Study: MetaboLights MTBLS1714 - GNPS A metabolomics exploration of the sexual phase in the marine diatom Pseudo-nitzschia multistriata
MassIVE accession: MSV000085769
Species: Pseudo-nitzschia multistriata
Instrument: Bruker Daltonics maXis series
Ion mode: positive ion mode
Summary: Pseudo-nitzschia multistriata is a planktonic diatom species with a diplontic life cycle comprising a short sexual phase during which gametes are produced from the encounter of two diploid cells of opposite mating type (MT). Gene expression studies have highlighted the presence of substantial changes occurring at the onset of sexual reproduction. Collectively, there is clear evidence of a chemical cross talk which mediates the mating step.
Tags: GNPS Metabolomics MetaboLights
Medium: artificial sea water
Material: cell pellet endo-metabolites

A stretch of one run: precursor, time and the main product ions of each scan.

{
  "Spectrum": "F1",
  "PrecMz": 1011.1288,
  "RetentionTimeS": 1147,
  "moz": [109.1013,603.3807,681.4121,681.9147,682.4152,683.4183,684.4219],
  "rel_int": [0.021,0.013,1.000,0.041,0.438,0.114,0.018]
}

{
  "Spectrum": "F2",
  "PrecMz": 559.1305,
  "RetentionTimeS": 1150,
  "moz": [559.1310],
  "rel_int": [1.000]
}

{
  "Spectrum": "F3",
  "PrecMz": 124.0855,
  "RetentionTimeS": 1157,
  "moz": [122.0965,124.0871],
  "rel_int": [0.336,1.000]
}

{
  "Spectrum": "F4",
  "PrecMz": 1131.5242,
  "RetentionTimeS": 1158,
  "moz": [431.1867,433.2387,434.2440,445.2024,446.2094,447.2173,460.2257,461.2322,462.2377,492.2502,505.2234,506.2260,533.2543,534.2575,535.2610,593.2753,594.2783,595.2809],
  "rel_int": [0.039,0.032,0.030,0.031,0.030,0.059,0.157,0.147,0.044,0.029,0.115,0.039,0.341,0.125,0.029,1.000,0.390,0.087]
}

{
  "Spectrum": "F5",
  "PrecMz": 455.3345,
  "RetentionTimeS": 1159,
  "moz": [455.3342],
  "rel_int": [1.000]
}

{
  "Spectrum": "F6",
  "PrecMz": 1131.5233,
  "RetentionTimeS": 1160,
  "moz": [431.1872,433.2374,445.2010,446.2102,447.2163,460.2259,461.2317,462.2369,492.2520,505.2215,506.2247,533.2534,534.2571,535.2610,593.2754,594.2792,595.2787],
  "rel_int": [0.037,0.038,0.029,0.045,0.059,0.119,0.135,0.047,0.038,0.113,0.039,0.312,0.143,0.031,1.000,0.356,0.066]
}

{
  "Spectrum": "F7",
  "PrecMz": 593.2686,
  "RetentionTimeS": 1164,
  "moz": [403.1917,404.1981,405.2067,417.1711,417.2075,418.2140,419.2227,431.1868,432.1924,433.2386,445.2025,446.2086,447.2164,459.2184,460.2253,461.2325,533.2553,593.2770],
  "rel_int": [0.071,0.045,0.048,0.056,0.087,0.063,0.107,0.176,0.092,0.083,0.209,0.145,0.095,0.050,0.064,0.055,0.048,1.000]
}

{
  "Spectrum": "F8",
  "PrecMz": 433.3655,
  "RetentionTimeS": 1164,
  "moz": [375.3239,376.3279,431.3503,433.3661],
  "rel_int": [0.367,0.092,0.221,1.000]
}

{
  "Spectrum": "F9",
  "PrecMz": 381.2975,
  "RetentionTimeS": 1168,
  "moz": [109.1011,381.2979],
  "rel_int": [0.047,1.000]
}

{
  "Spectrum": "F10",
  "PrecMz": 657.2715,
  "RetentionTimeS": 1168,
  "moz": [109.1012,301.2124,368.3520,369.3554,377.2434,381.2975,655.5342,657.2717],
  "rel_int": [0.083,0.112,0.032,0.023,0.039,0.065,0.031,1.000]
}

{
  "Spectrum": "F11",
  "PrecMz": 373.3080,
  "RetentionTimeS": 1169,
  "moz": [299.1649,373.3076],
  "rel_int": [0.114,1.000]
}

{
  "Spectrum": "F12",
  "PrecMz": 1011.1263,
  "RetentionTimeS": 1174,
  "moz": [109.1013,603.3800,681.4124,681.9133,682.4156,683.4191,684.4229],
  "rel_int": [0.019,0.012,1.000,0.028,0.472,0.112,0.018]
}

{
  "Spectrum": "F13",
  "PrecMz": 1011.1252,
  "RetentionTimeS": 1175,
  "moz": [109.1015,603.3809,681.4120,681.9148,682.4155,683.4188,684.4225],
  "rel_int": [0.017,0.014,1.000,0.025,0.466,0.114,0.022]
}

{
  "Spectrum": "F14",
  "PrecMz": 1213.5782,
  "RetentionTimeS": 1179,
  "moz": [431.1871,433.2383,446.2098,447.2169,459.2170,460.2255,461.2316,462.2373,505.2232,506.2272,533.2546,534.2581,535.2597,565.2825,593.2758,594.2795,595.2823,659.3243],
  "rel_int": [0.025,0.019,0.020,0.034,0.019,0.094,0.121,0.036,0.065,0.023,0.601,0.238,0.046,0.023,1.000,0.432,0.085,0.020]
}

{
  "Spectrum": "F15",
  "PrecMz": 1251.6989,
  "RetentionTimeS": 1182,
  "moz": [447.2185,459.2181,460.2265,461.2326,462.2365,473.2332,492.2509,505.2240,506.2284,533.2548,534.2585,535.2611,565.2812,590.2484,593.2764,594.2795,595.2821,659.3242],
  "rel_int": [0.020,0.017,0.069,0.072,0.025,0.016,0.023,0.040,0.017,0.572,0.194,0.036,0.022,0.015,1.000,0.370,0.077,0.029]
}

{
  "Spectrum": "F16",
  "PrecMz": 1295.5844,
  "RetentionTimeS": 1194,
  "moz": [391.1644,637.3043,659.2866,659.7891,660.2898,661.2928,662.2956,977.4357,977.9371,978.4393,978.9400,979.4436,1295.5844],
  "rel_int": [0.024,0.020,1.000,0.047,0.342,0.069,0.011,0.159,0.180,0.107,0.038,0.016,0.117]
}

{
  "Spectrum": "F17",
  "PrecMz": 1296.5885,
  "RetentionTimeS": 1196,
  "moz": [391.1641,637.3061,659.2868,659.7891,660.2900,661.2932,662.2965,677.2984,977.4365,977.9376,978.4393,978.9406,979.4417,1296.5874],
  "rel_int": [0.021,0.011,1.000,0.031,0.392,0.088,0.014,0.015,0.087,0.100,0.064,0.033,0.014,0.157]
}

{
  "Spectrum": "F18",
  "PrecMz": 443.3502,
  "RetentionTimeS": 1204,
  "moz": [443.3480],
  "rel_int": [1.000]
}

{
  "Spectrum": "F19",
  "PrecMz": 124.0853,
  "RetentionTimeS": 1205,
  "moz": [77.0384,83.0600,122.0966,124.0869],
  "rel_int": [0.038,0.044,0.377,1.000]
}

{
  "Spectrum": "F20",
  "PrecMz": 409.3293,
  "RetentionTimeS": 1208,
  "moz": [355.2272,355.2447,409.3289],
  "rel_int": [0.086,0.131,1.000]
}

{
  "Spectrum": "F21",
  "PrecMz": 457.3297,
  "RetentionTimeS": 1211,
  "moz": [455.3710,457.3294],
  "rel_int": [0.123,1.000]
}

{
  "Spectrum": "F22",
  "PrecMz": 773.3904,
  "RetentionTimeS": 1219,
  "moz": [90.9767,113.0972,226.9511,409.1758,410.1775,447.2874,455.1351,463.2826,661.3029,662.3050,773.3903],
  "rel_int": [0.055,0.043,0.075,0.166,0.044,0.053,0.094,0.046,0.187,0.051,1.000]
}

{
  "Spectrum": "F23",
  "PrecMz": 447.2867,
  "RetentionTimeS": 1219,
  "moz": [445.3657,447.2874],
  "rel_int": [0.862,1.000]
}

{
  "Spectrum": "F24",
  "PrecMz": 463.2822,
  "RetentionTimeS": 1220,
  "moz": [407.2195,461.3584,461.3936,463.2823],
  "rel_int": [0.045,0.097,0.081,1.000]
}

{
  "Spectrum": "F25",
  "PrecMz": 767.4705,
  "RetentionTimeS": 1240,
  "moz": [90.9767,226.9513,489.2453,519.2914,767.4704],
  "rel_int": [0.027,0.044,0.046,0.020,1.000]
}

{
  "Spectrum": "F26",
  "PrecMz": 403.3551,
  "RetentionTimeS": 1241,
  "moz": [401.3382,403.3546],
  "rel_int": [0.174,1.000]
}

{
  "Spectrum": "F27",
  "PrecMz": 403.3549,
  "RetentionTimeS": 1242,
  "moz": [401.3386,403.3548],
  "rel_int": [0.287,1.000]
}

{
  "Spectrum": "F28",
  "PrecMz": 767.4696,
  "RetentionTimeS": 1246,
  "moz": [73.0281,79.0545,91.0545,97.0294,489.2449,491.2609,517.2760,733.6086,767.4697],
  "rel_int": [0.017,0.017,0.017,0.023,0.019,0.053,0.018,0.024,1.000]
}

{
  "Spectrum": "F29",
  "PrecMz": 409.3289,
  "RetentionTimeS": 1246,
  "moz": [407.3500,409.3286],
  "rel_int": [0.056,1.000]
}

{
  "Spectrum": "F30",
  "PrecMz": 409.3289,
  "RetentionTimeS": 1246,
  "moz": [407.3495,409.3291],
  "rel_int": [0.039,1.000]
}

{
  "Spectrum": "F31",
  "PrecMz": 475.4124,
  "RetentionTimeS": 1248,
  "moz": [136.0527,361.3087,417.3699,418.3724,473.3557,473.3955,475.4113],
  "rel_int": [0.030,0.039,0.280,0.068,0.068,0.271,1.000]
}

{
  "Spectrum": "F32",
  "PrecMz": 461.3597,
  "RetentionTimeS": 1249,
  "moz": [153.0518,231.1351,235.1294,407.2187,421.2696,459.3800,461.3597],
  "rel_int": [0.033,0.073,0.035,0.096,0.037,0.298,1.000]
}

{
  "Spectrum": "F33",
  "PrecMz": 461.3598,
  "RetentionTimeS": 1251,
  "moz": [363.2293,407.2188,408.2220,459.3811,461.3596],
  "rel_int": [0.044,0.503,0.086,0.415,1.000]
}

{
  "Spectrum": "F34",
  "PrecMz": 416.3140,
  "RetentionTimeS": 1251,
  "moz": [110.0963,138.0915,416.3135],
  "rel_int": [0.037,0.125,1.000]
}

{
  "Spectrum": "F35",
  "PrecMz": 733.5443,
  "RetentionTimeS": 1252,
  "moz": [393.2975,733.5442],
  "rel_int": [0.040,1.000]
}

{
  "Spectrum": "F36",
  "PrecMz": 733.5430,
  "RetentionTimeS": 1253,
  "moz": [90.9767,226.9522,393.2976,394.3002,733.5439],
  "rel_int": [0.032,0.054,0.226,0.053,1.000]
}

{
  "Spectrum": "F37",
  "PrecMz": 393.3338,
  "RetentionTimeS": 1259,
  "moz": [71.0862,149.0235,167.0334,393.3340],
  "rel_int": [0.015,0.167,0.015,1.000]
}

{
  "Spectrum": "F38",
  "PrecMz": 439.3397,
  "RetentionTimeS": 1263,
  "moz": [371.2899,437.3222,437.3593,439.3394],
  "rel_int": [0.074,0.034,0.036,1.000]
}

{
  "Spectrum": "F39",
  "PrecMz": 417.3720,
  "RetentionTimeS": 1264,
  "moz": [415.3546,417.3704],
  "rel_int": [0.121,1.000]
}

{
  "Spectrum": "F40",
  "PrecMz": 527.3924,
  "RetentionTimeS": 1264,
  "moz": [471.3292,527.3912],
  "rel_int": [0.021,1.000]
}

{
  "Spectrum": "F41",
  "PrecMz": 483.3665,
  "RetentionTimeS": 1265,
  "moz": [481.2823,481.3501,481.4222,483.3657],
  "rel_int": [0.041,0.053,0.059,1.000]
}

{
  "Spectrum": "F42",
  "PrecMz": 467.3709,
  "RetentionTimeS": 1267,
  "moz": [465.3549,467.3708],
  "rel_int": [0.037,1.000]
}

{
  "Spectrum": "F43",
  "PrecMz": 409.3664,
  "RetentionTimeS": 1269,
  "moz": [354.2550,409.3658],
  "rel_int": [0.045,1.000]
}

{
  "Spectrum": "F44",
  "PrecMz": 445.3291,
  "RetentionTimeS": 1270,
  "moz": [193.0838,443.3351,445.3291],
  "rel_int": [0.023,0.108,1.000]
}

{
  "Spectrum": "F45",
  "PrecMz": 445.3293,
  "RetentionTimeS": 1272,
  "moz": [193.0838,443.3353,445.3289],
  "rel_int": [0.021,0.098,1.000]
}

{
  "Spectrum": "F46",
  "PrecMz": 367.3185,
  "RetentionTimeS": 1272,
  "moz": [367.3181],
  "rel_int": [1.000]
}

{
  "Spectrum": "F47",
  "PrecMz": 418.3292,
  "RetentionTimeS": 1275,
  "moz": [69.0703,97.0650,140.1073,141.1116,418.3294],
  "rel_int": [0.013,0.014,0.221,0.015,1.000]
}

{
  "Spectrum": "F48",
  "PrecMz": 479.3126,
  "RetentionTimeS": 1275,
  "moz": [381.2042,391.2247,392.2286,417.2754,432.3001,433.3029,434.3065,477.3878,477.4272],
  "rel_int": [0.055,0.330,0.125,0.050,1.000,0.358,0.039,0.025,0.039]
}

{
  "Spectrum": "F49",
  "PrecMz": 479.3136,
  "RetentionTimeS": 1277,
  "moz": [228.1485,381.2027,382.2071,391.2242,392.2285,393.2327,417.2753,432.2995,433.3028,434.3072,477.3381,477.3911,477.4263],
  "rel_int": [0.019,0.083,0.019,0.383,0.131,0.022,0.070,1.000,0.322,0.046,0.021,0.022,0.025]
}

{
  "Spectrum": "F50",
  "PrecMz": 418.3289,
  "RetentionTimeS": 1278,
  "moz": [69.0702,97.0644,140.1071,141.1113,418.3297],
  "rel_int": [0.014,0.017,0.270,0.027,1.000]
}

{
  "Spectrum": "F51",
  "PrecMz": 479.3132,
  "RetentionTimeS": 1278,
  "moz": [381.2052,391.2245,392.2278,417.2753,432.3008,433.3044,477.3365,477.3911,477.4279],
  "rel_int": [0.079,0.393,0.132,0.061,1.000,0.325,0.058,0.097,0.130]
}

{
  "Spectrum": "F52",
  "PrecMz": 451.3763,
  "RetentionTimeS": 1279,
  "moz": [124.0874,341.1367,342.1409,395.2201,449.3398,449.3600,449.3969,451.3762],
  "rel_int": [0.024,0.109,0.023,0.010,0.008,0.013,0.012,1.000]
}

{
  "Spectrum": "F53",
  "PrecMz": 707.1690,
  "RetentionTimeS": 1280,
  "moz": [707.1687,707.4151,707.4917],
  "rel_int": [1.000,0.030,0.020]
}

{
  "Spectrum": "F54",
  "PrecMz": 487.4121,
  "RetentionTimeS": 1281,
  "moz": [124.0867,375.2089,485.3614,485.3958,487.4120],
  "rel_int": [0.011,0.010,0.022,0.099,1.000]
}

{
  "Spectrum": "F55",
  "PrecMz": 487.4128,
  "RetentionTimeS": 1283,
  "moz": [124.0871,375.2103,485.3607,485.3958,487.4119],
  "rel_int": [0.007,0.009,0.029,0.084,1.000]
}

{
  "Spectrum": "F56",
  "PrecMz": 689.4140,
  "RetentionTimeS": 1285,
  "moz": [379.0904,380.0944,411.1170,412.1208,689.4157],
  "rel_int": [0.487,0.096,1.000,0.158,0.123]
}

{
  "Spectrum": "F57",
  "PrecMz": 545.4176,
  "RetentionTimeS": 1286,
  "moz": [292.1529,487.4113,543.4010,543.4399,545.4168],
  "rel_int": [0.064,0.066,0.069,0.362,1.000]
}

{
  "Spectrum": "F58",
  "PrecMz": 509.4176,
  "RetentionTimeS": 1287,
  "moz": [230.0402,272.1384,507.3265,507.4026,509.4174],
  "rel_int": [0.067,0.056,0.057,0.062,1.000]
}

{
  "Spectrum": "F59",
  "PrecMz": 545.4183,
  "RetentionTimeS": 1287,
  "moz": [389.2097,457.4372,485.3950,527.4420,543.4376,545.4163],
  "rel_int": [0.050,0.110,0.092,0.108,0.463,1.000]
}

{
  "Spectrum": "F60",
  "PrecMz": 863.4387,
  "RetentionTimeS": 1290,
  "moz": [83.0489,147.1165,151.0157,181.0260,182.0294,479.2310,495.2628,549.2733,795.5002,796.5038,847.4050,848.4069,861.4808,863.4377],
  "rel_int": [0.018,0.023,0.012,0.248,0.013,0.013,0.007,0.010,0.030,0.012,0.019,0.015,0.008,1.000]
}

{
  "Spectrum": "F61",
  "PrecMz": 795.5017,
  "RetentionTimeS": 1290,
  "moz": [81.0694,85.0284,93.0701,491.2610,545.3100,795.5009],
  "rel_int": [0.017,0.017,0.019,0.043,0.017,1.000]
}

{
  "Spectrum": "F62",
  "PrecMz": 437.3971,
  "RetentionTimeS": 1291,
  "moz": [123.0421,435.3434,435.3792,437.3969],
  "rel_int": [0.032,0.030,0.039,1.000]
}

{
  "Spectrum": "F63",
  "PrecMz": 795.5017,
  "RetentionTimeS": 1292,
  "moz": [491.2615,795.5007],
  "rel_int": [0.035,1.000]
}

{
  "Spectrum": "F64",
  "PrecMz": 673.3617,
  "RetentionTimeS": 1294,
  "moz": [226.9509,673.3625],
  "rel_int": [0.033,1.000]
}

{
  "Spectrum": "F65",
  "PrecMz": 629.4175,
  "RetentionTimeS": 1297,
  "moz": [327.1926,627.4593,627.4948,629.4174],
  "rel_int": [0.046,0.090,0.048,1.000]
}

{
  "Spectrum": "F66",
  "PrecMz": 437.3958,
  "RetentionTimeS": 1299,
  "moz": [435.3459,435.3806,437.3972],
  "rel_int": [0.031,0.044,1.000]
}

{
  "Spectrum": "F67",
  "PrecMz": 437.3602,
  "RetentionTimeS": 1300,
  "moz": [435.3807,437.3602],
  "rel_int": [0.043,1.000]
}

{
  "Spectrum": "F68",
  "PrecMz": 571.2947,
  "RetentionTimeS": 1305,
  "moz": [569.4398,571.2947],
  "rel_int": [0.104,1.000]
}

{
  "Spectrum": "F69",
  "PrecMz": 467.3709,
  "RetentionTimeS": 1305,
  "moz": [129.9879,465.3345,465.3685,467.3707],
  "rel_int": [0.037,0.047,0.130,1.000]
}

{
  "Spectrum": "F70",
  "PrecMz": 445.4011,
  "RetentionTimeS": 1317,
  "moz": [138.0912,443.3347,443.3860,445.4013],
  "rel_int": [0.057,0.290,0.286,1.000]
}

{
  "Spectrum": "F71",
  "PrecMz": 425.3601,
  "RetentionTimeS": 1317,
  "moz": [423.3445,423.3808,425.3595],
  "rel_int": [0.210,0.038,1.000]
}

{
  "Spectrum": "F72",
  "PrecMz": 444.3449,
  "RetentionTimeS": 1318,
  "moz": [69.0700,110.0968,138.0912,444.3443],
  "rel_int": [0.016,0.029,0.091,1.000]
}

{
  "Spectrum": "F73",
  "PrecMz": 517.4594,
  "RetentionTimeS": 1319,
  "moz": [459.4168,460.4221,463.2819,464.2841,515.4064,515.4428,517.4581],
  "rel_int": [0.168,0.062,0.340,0.072,0.085,0.404,1.000]
}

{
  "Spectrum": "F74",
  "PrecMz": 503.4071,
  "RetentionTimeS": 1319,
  "moz": [389.2081,501.3794,501.4276,503.4072],
  "rel_int": [0.041,0.133,0.612,1.000]
}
